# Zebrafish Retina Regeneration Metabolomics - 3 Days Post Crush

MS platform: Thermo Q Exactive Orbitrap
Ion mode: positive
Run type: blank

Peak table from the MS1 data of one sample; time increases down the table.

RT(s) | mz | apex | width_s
368 | 438.829 | 3.0e4 | 23
368 | 205.159 | 2.7e4 | 37
368 | 132.066 | 2.3e4 | 9
368 | 227.164 | 2.2e4 | 14
369 | 210.134 | 2.7e4 | 10
369 | 334.303 | 2.6e4 | 92
369 | 141.164 | 2.5e4 | 30
369 | 128.954 | 2.2e4 | 7
369 | 99.044 | 2.0e4 | 13
370 | 134.019 | 5.0e4 | 9
370 | 370.876 | 3.1e4 | 30
370 | 137.096 | 2.6e4 | 60
370 | 206.121 | 2.2e4 | 12
371 | 362.855 | 3.0e4 | 23
371 | 158.118 | 2.0e4 | 9
372 | 172.133 | 2.6e4 | 24
372 | 131.070 | 2.6e4 | 18
372 | 112.112 | 2.3e4 | 28
372 | 373.845 | 2.2e4 | 12
373 | 90.055 | 4.9e4 | 13
373 | 199.101 | 3.1e4 | 35
373 | 127.039 | 2.5e4 | 7
373 | 399.250 | 2.2e4 | 15
375 | 246.933 | 3.0e4 | 6
375 | 178.134 | 2.6e4 | 10
375 | 306.272 | 2.5e4 | 16
375 | 152.016 | 2.5e4 | 20
375 | 147.984 | 2.2e4 | 18
376 | 162.128 | 3.9e4 | 82
376 | 114.094 | 2.8e4 | 15
376 | 108.045 | 2.3e4 | 10
378 | 203.114 | 6.1e4 | 4
378 | 126.101 | 2.2e4 | 18
380 | 177.112 | 2.7e4 | 60
381 | 133.983 | 4.4e4 | 27
381 | 199.133 | 3.0e4 | 166
381 | 115.089 | 2.7e4 | 19
381 | 445.120 | 2.3e4 | 12
381 | 128.954 | 2.1e4 | 9
381 | 176.143 | 2.1e4 | 9
382 | 242.925 | 2.4e4 | 9
383 | 305.858 | 5.5e4 | 63
383 | 280.907 | 4.1e4 | 58
383 | 302.889 | 3.5e4 | 61
383 | 380.851 | 2.2e4 | 10
385 | 141.127 | 3.2e4 | 88
385 | 120.066 | 2.5e4 | 8
385 | 172.097 | 2.4e4 | 10
386 | 173.117 | 3.0e4 | 136
386 | 109.065 | 2.5e4 | 4
386 | 305.001 | 2.5e4 | 9
387 | 217.113 | 3.6e4 | 51
387 | 472.000 | 2.8e4 | 16
387 | 108.056 | 2.4e4 | 10
388 | 255.978 | 5.6e4 | 7
388 | 170.958 | 4.0e4 | 60
388 | 169.986 | 3.1e4 | 18
388 | 76.040 | 3.0e4 | 7
388 | 115.088 | 2.8e4 | 7
388 | 179.064 | 2.1e4 | 10
390 | 126.101 | 2.6e4 | 13
390 | 131.070 | 2.4e4 | 16
390 | 283.019 | 2.3e4 | 7
390 | 99.056 | 2.2e4 | 13
391 | 193.107 | 2.8e4 | 39
391 | 177.112 | 2.4e4 | 5
391 | 210.134 | 2.0e4 | 8
392 | 278.893 | 4.0e4 | 59
394 | 200.975 | 5.0e4 | 62
394 | 151.131 | 4.8e4 | 247
394 | 354.077 | 3.9e4 | 65
394 | 253.216 | 2.4e4 | 14
394 | 166.144 | 2.0e4 | 10
395 | 208.039 | 3.3e4 | 41
395 | 370.876 | 2.7e4 | 17
395 | 199.101 | 2.5e4 | 10
395 | 110.060 | 2.4e4 | 24
396 | 249.907 | 5.9e4 | 58
396 | 276.922 | 3.7e4 | 28
396 | 254.183 | 3.2e4 | 220
396 | 112.112 | 2.6e4 | 6
396 | 142.026 | 2.4e4 | 14
396 | 109.076 | 2.3e4 | 8
397 | 109.065 | 2.7e4 | 26
397 | 115.088 | 2.3e4 | 6
398 | 108.045 | 2.5e4 | 12
399 | 109.060 | 4.9e4 | 9
399 | 150.014 | 4.6e4 | 6
401 | 413.266 | 4.8e4 | 76
401 | 213.148 | 2.7e4 | 27
401 | 137.107 | 2.7e4 | 18
401 | 177.127 | 2.4e4 | 20
402 | 335.125 | 6.1e4 | 83
402 | 191.128 | 2.2e4 | 26
403 | 271.227 | 2.5e4 | 23
404 | 296.024 | 4.5e4 | 60
404 | 209.190 | 3.4e4 | 124
404 | 207.972 | 2.8e4 | 10
404 | 80.050 | 2.1e4 | 6
406 | 349.073 | 3.4e4 | 13
